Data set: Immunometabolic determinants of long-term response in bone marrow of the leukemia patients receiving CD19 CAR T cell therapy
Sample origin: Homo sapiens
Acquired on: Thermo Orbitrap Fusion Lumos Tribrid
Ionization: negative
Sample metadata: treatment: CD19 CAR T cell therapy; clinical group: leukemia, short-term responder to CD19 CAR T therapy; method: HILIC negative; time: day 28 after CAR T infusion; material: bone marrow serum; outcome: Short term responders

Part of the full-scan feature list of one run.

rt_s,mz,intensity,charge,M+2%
149,245.1395,1.6e5,-,-
149,199.0192,1.0e5,-,-
150,277.0929,4.5e5,1,-
150,151.0612,7.7e4,-,-
150,158.9501,5.4e5,-,-
150,195.1027,2.7e5,-,-
150,115.9445,2.5e5,-,-
150,238.8766,1.3e5,-,-
150,240.8746,1.2e5,-,-
150,241.9671,8.2e4,-,-
151,181.8423,7.1e5,-,-
151,197.0432,2.2e5,-,-
151,171.8477,1.2e5,-,-
152,610.3733,1.2e5,-,-
152,278.9921,3.5e5,-,-
152,293.0880,2.9e5,-,-
152,309.8974,2.7e5,-,-
152,373.1022,2.4e5,1,95
152,574.2522,2.2e5,1,-
152,283.9994,1.3e5,-,-
152,253.0695,9.4e4,-,-
152,218.9461,9.1e4,-,-
153,256.9667,1.1e6,1,-
153,179.8443,7.7e5,1,-
153,276.9941,3.2e5,-,-
153,176.8497,3.1e5,-,-
153,307.8995,2.7e5,-,-
153,272.9438,2.2e5,-,-
153,182.8404,1.9e5,-,-
153,220.7668,1.7e5,-,-
153,212.9109,9.1e4,-,-
153,224.0413,8.2e4,-,-
153,243.9650,7.8e4,-,-
153,222.7648,3.7e5,-,-
153,216.9481,8.4e4,-,-
154,308.9916,3.4e5,-,-
154,180.8271,1.8e5,-,-
154,241.7677,1.1e5,-,-
154,259.9679,8.1e4,-,-
154,182.8249,3.3e5,-,-
154,224.7628,2.9e5,-,-
154,243.7655,2.0e5,-,-
154,160.8430,1.7e5,-,-
154,184.8229,1.6e5,-,-
154,162.8410,1.2e5,-,-
154,158.8451,1.1e5,-,-
154,245.7635,1.0e5,-,-
154,188.9863,1.0e5,-,-
155,306.9937,3.6e5,-,-
155,576.2505,1.8e5,-,-
155,321.0028,1.3e5,-,-
155,216.8538,9.0e4,-,-
155,275.0385,8.1e4,-,-
157,167.8515,2.8e5,-,-
157,258.9645,1.1e6,-,-
157,169.8496,3.7e5,-,-
157,262.0108,1.1e5,-,-
158,270.9459,2.5e5,-,-
158,125.0244,1.4e5,-,-
158,319.0049,1.2e5,-,-
158,226.7609,8.2e4,-,-
158,273.9755,4.2e5,-,-
159,261.0074,1.1e6,-,-
159,271.9776,4.3e5,-,-
159,202.9837,1.0e5,-,-
159,356.0752,1.0e5,-,-
160,80.9193,6.6e5,-,-
160,241.1446,7.1e5,1,-
161,125.0607,1.4e5,-,-
161,214.9924,9.0e4,-,-
161,239.0786,1.7e5,-,-
162,215.0141,2.5e5,-,-
162,263.9497,9.1e4,-,-
164,137.0948,2.1e5,-,-
164,139.0036,7.9e4,-,-
164,213.0171,6.6e5,-,-
164,211.0472,5.4e5,-,-
164,151.9482,3.2e5,-,-
164,178.8153,8.2e4,-,-
165,171.0234,1.0e5,-,-
165,209.0455,1.3e5,-,-
166,185.0819,1.3e5,-,-
166,228.0281,1.1e5,-,-
166,285.9788,1.1e5,-,-
166,202.9576,8.0e4,-,-
166,177.0405,1.1e6,1,-
166,85.0295,1.0e6,-,-
166,198.0714,1.8e5,-,-
166,114.0277,1.8e5,-,-
167,203.1288,7.7e4,-,-
168,355.0720,5.6e5,-,-
168,180.0302,2.0e5,-,-
168,309.1193,1.6e5,-,-
168,350.2056,1.4e5,-,-
169,201.9575,5.7e5,-,-
169,223.0284,2.4e5,-,-
169,140.0101,1.3e5,-,-
169,345.9999,8.0e4,-,-
169,201.1132,6.7e5,1,-
170,149.0455,8.8e5,-,-
